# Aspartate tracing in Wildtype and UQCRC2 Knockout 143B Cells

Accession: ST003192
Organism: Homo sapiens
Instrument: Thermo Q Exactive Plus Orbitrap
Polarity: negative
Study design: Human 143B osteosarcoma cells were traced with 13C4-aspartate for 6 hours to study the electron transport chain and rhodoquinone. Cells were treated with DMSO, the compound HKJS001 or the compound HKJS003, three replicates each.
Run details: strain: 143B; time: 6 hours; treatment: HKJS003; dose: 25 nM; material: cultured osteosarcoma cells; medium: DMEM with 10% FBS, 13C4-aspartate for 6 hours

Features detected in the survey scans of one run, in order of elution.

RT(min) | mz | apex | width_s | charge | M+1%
4.09 | 88.002 | 2.7e4 | 29 | - | -
4.09 | 91.039 | 2.5e4 | 29 | - | -
4.09 | 170.100 | 2.4e4 | 13 | - | -
4.09 | 237.133 | 2.3e4 | 8 | - | -
4.11 | 157.128 | 7.6e4 | 9 | - | -
4.11 | 157.129 | 7.1e4 | 16 | - | -
4.11 | 134.046 | 7.0e4 | 42 | - | -
4.11 | 145.013 | 6.7e4 | 17 | - | -
4.11 | 240.870 | 5.2e4 | 28 | - | -
4.11 | 99.924 | 2.5e4 | 42 | - | -
4.11 | 142.094 | 2.4e4 | 25 | - | -
4.14 | 206.046 | 8.4e4 | 124 | - | -
4.14 | 377.141 | 5.9e4 | 100 | - | -
4.14 | 252.087 | 5.3e4 | 19 | 1 | 12
4.14 | 154.946 | 5.2e4 | 33 | - | -
4.14 | 272.125 | 3.4e4 | 25 | - | -
4.14 | 97.064 | 2.9e4 | 75 | - | -
4.14 | 136.990 | 2.7e4 | 17 | - | -
4.14 | 113.096 | 2.6e4 | 41 | - | -
4.14 | 102.063 | 2.5e4 | 23 | - | -
4.14 | 152.034 | 2.4e4 | 9 | - | -
4.14 | 198.149 | 2.3e4 | 7 | - | -
4.16 | 172.957 | 5.9e4 | 99 | - | -
4.16 | 134.035 | 3.4e4 | 23 | - | -
4.16 | 133.051 | 2.4e4 | 6 | - | -
4.18 | 355.097 | 5.4e4 | 27 | 1 | 10
4.18 | 177.091 | 2.4e4 | 23 | - | -
4.18 | 242.872 | 2.4e4 | 9 | - | -
4.21 | 192.032 | 1.5e5 | 20 | - | -
4.21 | 157.115 | 8.2e4 | 17 | - | -
4.21 | 125.899 | 4.5e4 | 6 | - | -
4.21 | 99.080 | 3.0e4 | 38 | - | -
4.23 | 220.100 | 1.4e5 | 17 | - | -
4.23 | 149.059 | 3.3e4 | 41 | - | -
4.23 | 122.043 | 2.6e4 | 6 | - | -
4.23 | 165.091 | 2.3e4 | 7 | - | -
4.23 | 140.034 | 2.3e4 | 7 | - | -
4.26 | 74.992 | 2.9e4 | 16 | - | -
4.26 | 187.060 | 2.4e4 | 17 | - | -
4.28 | 87.007 | 1.6e5 | 47 | - | -
4.28 | 162.957 | 4.1e4 | 45 | - | -
4.28 | 116.933 | 3.2e4 | 26 | - | -
4.28 | 120.044 | 2.7e4 | 13 | - | -
4.31 | 179.070 | 2.9e4 | 32 | - | -
4.33 | 317.124 | 8.6e4 | 39 | 1 | 23
4.33 | 157.129 | 7.1e4 | 16 | - | -
4.33 | 201.087 | 6.8e4 | 23 | - | -
4.33 | 138.018 | 4.5e4 | 4 | - | -
4.33 | 150.066 | 3.3e4 | 9 | - | -
4.35 | 116.927 | 2.0e5 | 33 | - | -
4.35 | 110.974 | 6.3e4 | 26 | - | -
4.35 | 144.073 | 3.5e4 | 115 | - | -
4.35 | 84.989 | 2.7e4 | 19 | - | -
4.35 | 201.148 | 2.7e4 | 14 | - | -
4.35 | 429.128 | 2.6e4 | 33 | - | -
4.38 | 236.059 | 6.7e4 | 15 | 1 | 19
4.38 | 125.899 | 5.9e4 | 9 | - | -
4.38 | 118.040 | 4.0e4 | 6 | - | -
4.38 | 165.054 | 3.7e4 | 9 | - | -
4.38 | 258.145 | 2.8e4 | 23 | - | -
4.40 | 90.008 | 1.9e5 | 215 | - | -
4.40 | 262.067 | 6.2e4 | 33 | - | -
4.40 | 218.117 | 6.1e4 | 7 | - | -
4.40 | 344.024 | 2.9e4 | 27 | - | -
4.40 | 160.060 | 2.7e4 | 14 | - | -
4.43 | 131.033 | 8.3e4 | 19 | - | -
4.43 | 103.997 | 3.3e4 | 16 | - | -
4.43 | 100.039 | 3.2e4 | 13 | - | -
4.43 | 131.089 | 3.2e4 | 9 | - | -
4.43 | 164.107 | 2.8e4 | 7 | - | -
4.45 | 87.044 | 2.0e5 | 9 | - | -
4.45 | 84.008 | 5.3e4 | 155 | - | -
4.45 | 93.036 | 2.6e4 | 6 | - | -
4.45 | 141.018 | 2.4e4 | 9 | - | -
4.47 | 125.899 | 5.8e4 | 9 | - | -
4.47 | 219.087 | 4.2e4 | 17 | - | -
4.47 | 156.138 | 2.7e4 | 29 | - | -
4.47 | 117.927 | 2.4e4 | 12 | - | -
4.50 | 217.996 | 5.1e4 | 7 | - | -
4.50 | 82.040 | 2.9e4 | 13 | - | -
4.50 | 240.072 | 2.8e4 | 26 | - | -
4.50 | 150.055 | 2.6e4 | 10 | - | -
4.52 | 219.100 | 1.6e5 | 25 | - | -
4.52 | 138.018 | 5.9e4 | 7 | - | -
4.52 | 493.134 | 4.5e4 | 15 | 1 | 25
4.52 | 700.288 | 3.8e4 | 12 | - | -
4.52 | 105.934 | 3.4e4 | 60 | - | -
4.52 | 152.034 | 3.3e4 | 23 | - | -
4.52 | 126.091 | 3.0e4 | 12 | - | -
4.52 | 201.076 | 2.4e4 | 12 | - | -
4.53 | 558.310 | 2.4e4 | 29 | - | -
4.55 | 218.094 | 2.2e5 | 16 | - | -
4.55 | 218.117 | 9.1e4 | 6 | - | -
4.55 | 400.054 | 8.8e4 | 30 | - | -
4.55 | 186.157 | 2.9e4 | 16 | - | -
4.55 | 100.003 | 2.9e4 | 9 | - | -
4.55 | 244.099 | 9.0e4 | 21 | - | -
4.55 | 467.181 | 3.3e4 | 16 | 1 | 30
4.55 | 678.293 | 2.9e4 | 17 | 1 | 58
4.57 | 141.091 | 2.3e5 | 6 | - | -
4.57 | 256.058 | 7.7e4 | 30 | - | -
4.57 | 157.115 | 6.3e4 | 7 | - | -
4.57 | 218.080 | 4.9e4 | 16 | - | -
4.60 | 318.028 | 2.0e5 | 29 | - | -
4.60 | 98.023 | 1.8e5 | 6 | - | -
4.60 | 444.203 | 1.2e5 | 17 | - | -
4.60 | 475.169 | 9.0e4 | 17 | - | -
4.60 | 670.283 | 6.5e4 | 20 | - | -
4.60 | 544.294 | 4.9e4 | 29 | - | -
4.60 | 95.024 | 4.5e4 | 45 | - | -
4.60 | 81.044 | 3.8e4 | 13 | - | -
4.60 | 179.055 | 3.2e4 | 7 | - | -
4.60 | 278.041 | 2.8e4 | 31 | - | -
4.60 | 352.068 | 3.2e4 | 14 | - | -
4.62 | 303.080 | 1.3e5 | 32 | - | -
4.62 | 226.088 | 8.9e4 | 19 | - | -
4.62 | 138.018 | 5.9e4 | 7 | - | -
4.62 | 112.970 | 5.9e4 | 13 | - | -
4.62 | 125.898 | 5.2e4 | 13 | - | -
4.62 | 114.935 | 5.2e4 | 13 | - | -
4.62 | 330.086 | 4.8e4 | 12 | - | -
4.62 | 180.991 | 3.4e4 | 35 | - | -
4.62 | 164.107 | 3.3e4 | 12 | - | -
4.62 | 363.140 | 3.0e4 | 12 | - | -
4.62 | 91.039 | 2.4e4 | 9 | - | -
4.62 | 345.982 | 2.3e4 | 22 | - | -
4.62 | 316.080 | 6.7e4 | 23 | - | -
4.62 | 481.178 | 6.4e4 | 23 | - | -
4.62 | 456.235 | 5.6e4 | 24 | 1 | 24
4.62 | 549.173 | 4.1e4 | 19 | - | -
4.62 | 489.163 | 3.6e4 | 23 | - | -
4.64 | 157.116 | 6.9e4 | 13 | - | -
4.64 | 202.071 | 3.3e4 | 16 | - | -
4.64 | 187.107 | 3.2e4 | 14 | - | -
4.64 | 156.138 | 3.1e4 | 12 | - | -
4.65 | 640.278 | 3.3e4 | 27 | - | -
4.67 | 133.049 | 5.6e4 | 19 | - | -
4.67 | 338.062 | 5.2e4 | 24 | - | -
4.67 | 217.996 | 5.2e4 | 13 | - | -
4.67 | 147.084 | 4.8e4 | 26 | - | -
4.67 | 108.020 | 4.2e4 | 6 | - | -
4.67 | 274.023 | 4.0e4 | 26 | - | -
4.67 | 221.110 | 3.6e4 | 23 | - | -
4.67 | 530.279 | 3.5e4 | 26 | - | -
4.67 | 191.106 | 2.7e4 | 12 | - | -
4.67 | 103.997 | 2.6e4 | 6 | - | -
4.69 | 218.118 | 7.2e4 | 9 | - | -
4.69 | 321.080 | 6.7e4 | 30 | - | -
4.69 | 254.079 | 4.9e4 | 17 | - | -
4.69 | 218.071 | 4.6e4 | 9 | - | -
4.69 | 399.057 | 3.3e4 | 25 | - | -
4.69 | 319.029 | 2.8e4 | 27 | - | -
4.69 | 139.111 | 2.4e4 | 12 | - | -
4.72 | 83.024 | 2.2e5 | 6 | - | -
4.72 | 145.050 | 1.6e5 | 6 | - | -
4.72 | 112.050 | 1.4e5 | 17 | - | -
4.72 | 91.029 | 1.0e5 | 12 | - | -
4.72 | 204.087 | 8.0e4 | 19 | - | -
4.72 | 92.024 | 5.3e4 | 17 | - | -
4.72 | 114.935 | 4.9e4 | 14 | - | -
4.72 | 195.138 | 3.8e4 | 149 | - | -
4.72 | 392.068 | 3.8e4 | 32 | - | -
4.72 | 82.040 | 3.4e4 | 20 | - | -
4.72 | 235.072 | 2.5e4 | 10 | - | -
4.72 | 197.081 | 2.3e4 | 9 | - | -
4.74 | 407.146 | 7.4e4 | 33 | - | -
4.74 | 307.112 | 5.8e4 | 24 | - | -
4.74 | 181.086 | 4.5e4 | 46 | - | -
4.74 | 79.956 | 4.2e4 | 52 | - | -
4.74 | 149.059 | 3.3e4 | 30 | - | -
4.74 | 323.079 | 3.0e4 | 25 | - | -
4.74 | 126.091 | 2.8e4 | 9 | - | -
4.74 | 193.086 | 2.4e4 | 7 | - | -
4.74 | 451.173 | 2.4e4 | 33 | - | -
4.74 | 427.145 | 2.5e4 | 10 | - | -
4.76 | 127.014 | 4.1e4 | 126 | - | -
4.76 | 188.100 | 2.6e4 | 7 | - | -
4.76 | 126.018 | 2.5e4 | 9 | - | -
4.77 | 405.163 | 1.4e5 | 10 | 1 | 23
4.77 | 435.198 | 2.3e4 | 10 | - | -
4.79 | 127.896 | 2.8e4 | 30 | - | -
4.79 | 157.058 | 2.3e4 | 64 | - | -
4.81 | 130.050 | 2.1e5 | 19 | - | -
4.81 | 74.023 | 1.5e5 | 58 | - | -
4.81 | 165.054 | 3.3e4 | 54 | - | -
4.81 | 211.169 | 2.6e4 | 6 | - | -
4.81 | 139.039 | 2.5e4 | 10 | - | -
4.84 | 146.045 | 2.2e5 | 17 | - | -
4.84 | 144.029 | 1.3e5 | 25 | - | -
4.84 | 204.063 | 9.6e4 | 13 | - | -
4.84 | 157.129 | 7.5e4 | 20 | - | -
4.84 | 179.055 | 3.1e4 | 32 | - | -
4.84 | 391.125 | 2.9e4 | 10 | - | -
4.84 | 152.034 | 2.8e4 | 35 | - | -
4.84 | 99.080 | 2.8e4 | 64 | - | -
4.84 | 376.162 | 2.5e4 | 16 | - | -
4.84 | 197.081 | 2.3e4 | 20 | - | -
4.84 | 385.070 | 5.6e4 | 13 | - | -
4.84 | 238.001 | 3.3e4 | 17 | - | -
4.86 | 98.023 | 2.0e5 | 30 | - | -
4.86 | 135.044 | 1.2e5 | 453 | - | -
4.86 | 125.899 | 6.3e4 | 17 | - | -
4.86 | 72.008 | 4.2e4 | 33 | - | -
4.86 | 186.157 | 3.3e4 | 42 | - | -
4.86 | 91.039 | 3.1e4 | 7 | - | -
4.86 | 187.107 | 2.9e4 | 38 | - | -
4.86 | 393.107 | 2.8e4 | 12 | - | -
4.86 | 177.091 | 2.6e4 | 36 | - | -
4.86 | 369.130 | 2.6e4 | 14 | - | -
4.86 | 111.080 | 2.5e4 | 26 | - | -
4.88 | 351.132 | 2.1e5 | 13 | 1 | 19
4.88 | 375.159 | 1.3e5 | 16 | - | -
4.88 | 338.036 | 7.3e4 | 11 | 1 | 20
4.88 | 353.115 | 7.2e4 | 13 | - | -
4.88 | 165.068 | 4.1e4 | 13 | - | -
4.88 | 102.063 | 2.5e4 | 12 | - | -
4.88 | 142.094 | 2.4e4 | 13 | - | -
4.89 | 249.049 | 9.0e4 | 16 | 1 | 7
4.89 | 284.030 | 2.7e4 | 12 | - | -
4.91 | 87.044 | 2.0e5 | 101 | - | -
4.91 | 182.053 | 5.0e4 | 16 | - | -
4.91 | 163.039 | 4.3e4 | 22 | - | -
4.91 | 136.050 | 3.4e4 | 23 | - | -
4.91 | 105.044 | 3.1e4 | 10 | - | -
4.91 | 140.034 | 2.7e4 | 17 | - | -
4.91 | 103.997 | 2.4e4 | 10 | - | -
4.93 | 157.115 | 7.4e4 | 9 | - | -
4.93 | 343.072 | 5.8e4 | 22 | - | -
4.93 | 119.034 | 3.3e4 | 26 | - | -
4.93 | 344.146 | 3.0e4 | 17 | - | -
4.93 | 243.062 | 2.9e4 | 13 | - | -
4.93 | 134.864 | 2.6e4 | 7 | - | -
4.93 | 169.133 | 2.5e4 | 6 | - | -
4.96 | 82.953 | 2.0e5 | 22 | - | -
4.96 | 172.060 | 6.0e4 | 20 | - | -
4.96 | 144.065 | 5.4e4 | 35 | - | -
4.98 | 84.950 | 7.7e4 | 22 | - | -
4.98 | 288.120 | 5.2e4 | 18 | - | -
4.98 | 126.091 | 3.7e4 | 23 | - | -
4.98 | 173.044 | 3.6e4 | 13 | - | -
4.98 | 178.017 | 2.5e4 | 10 | - | -
4.98 | 113.034 | 2.5e4 | 15 | - | -
5.00 | 201.076 | 3.3e4 | 58 | - | -
5.00 | 84.989 | 2.5e4 | 22 | - | -
5.00 | 163.075 | 2.5e4 | 9 | - | -
5.03 | 215.128 | 4.6e4 | 209 | - | -
5.03 | 82.040 | 2.8e4 | 7 | - | -
5.05 | 125.899 | 7.2e4 | 10 | - | -
5.05 | 108.020 | 3.9e4 | 4 | - | -
5.05 | 180.991 | 2.3e4 | 10 | - | -
5.05 | 239.871 | 2.3e4 | 45 | - | -
5.08 | 116.927 | 2.4e5 | 22 | - | -
5.08 | 167.053 | 2.8e4 | 13 | - | -
5.08 | 251.032 | 2.8e4 | 38 | - | -
5.10 | 157.115 | 7.2e4 | 20 | - | -
5.10 | 92.024 | 3.9e4 | 32 | - | -
5.10 | 92.927 | 2.7e4 | 13 | - | -
5.10 | 204.912 | 2.6e4 | 19 | - | -
5.13 | 108.020 | 3.9e4 | 6 | - | -
5.13 | 122.966 | 3.0e4 | 19 | - | -
5.13 | 107.933 | 2.7e4 | 20 | - | -
5.13 | 317.148 | 2.5e4 | 8 | - | -
5.15 | 286.013 | 2.9e4 | 41 | - | -
5.15 | 150.055 | 2.7e4 | 20 | - | -
5.15 | 168.065 | 2.5e4 | 12 | - | -
5.15 | 99.924 | 2.4e4 | 32 | - | -
5.15 | 268.228 | 2.4e4 | 62 | - | -
5.15 | 355.097 | 7.1e4 | 44 | - | -
5.17 | 377.142 | 7.6e4 | 50 | - | -
5.17 | 107.043 | 4.0e4 | 7 | - | -
5.17 | 312.011 | 3.7e4 | 18 | - | -
5.17 | 150.066 | 3.5e4 | 10 | - | -
5.17 | 199.071 | 2.8e4 | 16 | - | -
5.17 | 130.058 | 2.7e4 | 46 | - | -
5.17 | 242.872 | 2.7e4 | 39 | - | -
5.17 | 178.086 | 2.5e4 | 20 | - | -
5.17 | 77.968 | 2.5e4 | 17 | - | -
5.20 | 74.023 | 1.7e5 | 17 | - | -
5.20 | 125.899 | 4.4e4 | 6 | - | -
5.20 | 117.927 | 3.1e4 | 64 | - | -
5.20 | 272.018 | 2.8e4 | 38 | - | -
5.20 | 198.953 | 2.8e4 | 12 | - | -
5.22 | 116.034 | 7.6e4 | 29 | - | -
5.22 | 222.043 | 5.7e4 | 17 | - | -
5.22 | 130.080 | 5.1e4 | 4 | - | -
5.22 | 255.250 | 2.7e4 | 36 | - | -
5.25 | 139.006 | 7.7e4 | 93 | - | -
5.25 | 215.064 | 6.7e4 | 23 | - | -
5.25 | 186.084 | 2.8e4 | 15 | - | -
5.25 | 204.017 | 2.6e4 | 6 | - | -
5.27 | 123.901 | 1.6e5 | 144 | - | -
5.27 | 206.046 | 1.2e5 | 49 | - | -
5.27 | 199.037 | 5.8e4 | 15 | - | -
5.27 | 79.956 | 3.4e4 | 23 | - | -
5.27 | 381.202 | 2.8e4 | 19 | - | -
5.27 | 141.018 | 2.8e4 | 16 | - | -
5.27 | 214.188 | 2.7e4 | 35 | - | -
5.27 | 115.919 | 2.3e4 | 6 | - | -
5.28 | 258.109 | 3.7e4 | 14 | - | -
5.30 | 108.020 | 4.8e4 | 9 | - | -
5.30 | 201.087 | 4.4e4 | 16 | - | -
5.30 | 126.055 | 3.8e4 | 13 | - | -
5.30 | 310.129 | 3.0e4 | 22 | - | -
5.30 | 237.134 | 2.5e4 | 6 | - | -
5.30 | 283.164 | 1.7e5 | 19 | - | -
5.32 | 125.899 | 5.3e4 | 9 | - | -
5.32 | 131.083 | 5.1e4 | 35 | - | -
5.32 | 188.077 | 4.7e4 | 30 | - | -
5.32 | 114.935 | 4.4e4 | 10 | - | -
5.32 | 91.039 | 3.8e4 | 45 | - | -
5.32 | 246.057 | 3.0e4 | 22 | - | -
5.32 | 177.091 | 2.8e4 | 12 | - | -
5.32 | 353.200 | 2.7e4 | 12 | - | -
5.32 | 172.097 | 2.3e4 | 14 | - | -
5.34 | 317.101 | 7.5e4 | 23 | - | -
5.34 | 157.128 | 7.3e4 | 26 | - | -
5.34 | 240.870 | 6.0e4 | 46 | - | -
5.34 | 226.083 | 5.8e4 | 14 | - | -
5.34 | 304.052 | 4.1e4 | 17 | - | -
5.34 | 89.017 | 3.9e4 | 17 | - | -
5.34 | 140.034 | 3.2e4 | 22 | - | -
5.34 | 112.050 | 2.8e4 | 14 | - | -
5.34 | 115.002 | 2.3e4 | 14 | - | -
5.35 | 319.130 | 4.0e4 | 14 | - | -
5.37 | 341.175 | 1.3e5 | 22 | - | -
5.37 | 146.045 | 1.1e5 | 19 | - | -
5.37 | 91.027 | 1.0e5 | 16 | - | -
5.37 | 148.050 | 7.5e4 | 9 | - | -
5.37 | 386.182 | 2.9e4 | 30 | 1 | 24
5.37 | 319.097 | 2.7e4 | 19 | - | -
5.37 | 184.061 | 2.6e4 | 7 | - | -
5.37 | 99.924 | 2.6e4 | 12 | - | -
5.37 | 115.919 | 2.5e4 | 6 | - | -
5.37 | 192.997 | 2.5e4 | 10 | - | -
5.37 | 284.167 | 2.5e4 | 19 | - | -
5.37 | 178.086 | 2.4e4 | 7 | - | -
5.37 | 150.055 | 2.4e4 | 7 | - | -
5.37 | 244.130 | 2.5e4 | 24 | - | -
5.37 | 232.924 | 2.5e4 | 29 | - | -
5.39 | 172.957 | 2.0e5 | 30 | - | -
5.39 | 154.946 | 1.3e5 | 29 | - | -
5.39 | 194.905 | 1.2e5 | 52 | - | -
5.39 | 89.026 | 1.1e5 | 9 | - | -
5.39 | 186.044 | 6.5e4 | 10 | - | -
5.39 | 132.090 | 5.5e4 | 36 | - | -
5.39 | 89.050 | 3.5e4 | 16 | - | -
5.39 | 130.134 | 2.5e4 | 13 | - | -
5.39 | 116.933 | 2.4e4 | 6 | - | -
5.39 | 201.149 | 2.4e4 | 32 | - | -
5.42 | 132.866 | 4.5e4 | 65 | - | -
5.42 | 170.100 | 3.3e4 | 51 | - | -
5.42 | 219.077 | 2.9e4 | 13 | - | -
5.42 | 288.986 | 2.8e4 | 14 | - | -
5.42 | 198.953 | 2.5e4 | 7 | - | -
5.44 | 270.975 | 5.5e4 | 14 | - | -
5.44 | 229.082 | 4.7e4 | 14 | - | -
5.44 | 330.130 | 2.9e4 | 26 | - | -
5.44 | 283.247 | 2.9e4 | 54 | - | -
5.44 | 165.091 | 2.7e4 | 9 | - | -
5.44 | 178.902 | 2.6e4 | 6 | - | -
5.46 | 130.081 | 5.9e4 | 12 | - | -
5.46 | 82.040 | 4.4e4 | 9 | - | -
5.46 | 238.869 | 4.4e4 | 48 | - | -
5.46 | 152.070 | 3.3e4 | 123 | - | -
5.46 | 111.080 | 2.8e4 | 10 | - | -
5.46 | 128.070 | 2.5e4 | 6 | - | -
5.46 | 97.039 | 2.3e4 | 6 | - | -
5.49 | 125.899 | 5.3e4 | 7 | - | -
5.49 | 84.989 | 2.5e4 | 14 | - | -
5.49 | 94.992 | 2.5e4 | 10 | - | -
5.51 | 237.870 | 3.7e4 | 43 | - | -
5.51 | 234.872 | 3.7e4 | 39 | - | -
5.51 | 162.956 | 3.1e4 | 41 | - | -
5.51 | 157.112 | 2.5e4 | 9 | - | -
5.51 | 112.998 | 2.4e4 | 14 | - | -
5.51 | 77.968 | 2.4e4 | 16 | - | -
5.51 | 107.933 | 2.3e4 | 14 | - | -
5.54 | 92.927 | 2.7e4 | 10 | - | -
5.54 | 236.870 | 2.3e4 | 45 | - | -
5.56 | 123.901 | 1.6e5 | 145 | - | -
5.56 | 235.039 | 7.6e4 | 13 | 1 | 8
5.56 | 125.899 | 7.1e4 | 4 | - | -
5.56 | 177.091 | 2.5e4 | 7 | - | -
5.58 | 281.111 | 5.2e4 | 9 | - | -
5.58 | 211.169 | 3.4e4 | 54 | - | -
5.58 | 164.107 | 3.2e4 | 55 | - | -
5.58 | 180.991 | 2.8e4 | 33 | - | -
5.58 | 172.097 | 2.7e4 | 12 | - | -
5.58 | 133.086 | 2.5e4 | 14 | - | -
5.61 | 108.020 | 4.2e4 | 6 | - | -
5.61 | 339.060 | 3.8e4 | 12 | - | -
5.61 | 183.065 | 3.3e4 | 57 | - | -
5.61 | 152.001 | 3.2e4 | 19 | - | -
5.61 | 239.064 | 2.8e4 | 12 | - | -
5.61 | 255.981 | 2.4e4 | 13 | - | -
5.61 | 259.073 | 2.4e4 | 12 | - | -
5.61 | 448.179 | 3.0e4 | 22 | - | -
5.63 | 91.029 | 1.0e5 | 10 | - | -
5.63 | 130.081 | 6.5e4 | 16 | - | -
5.63 | 134.035 | 6.2e4 | 26 | - | -
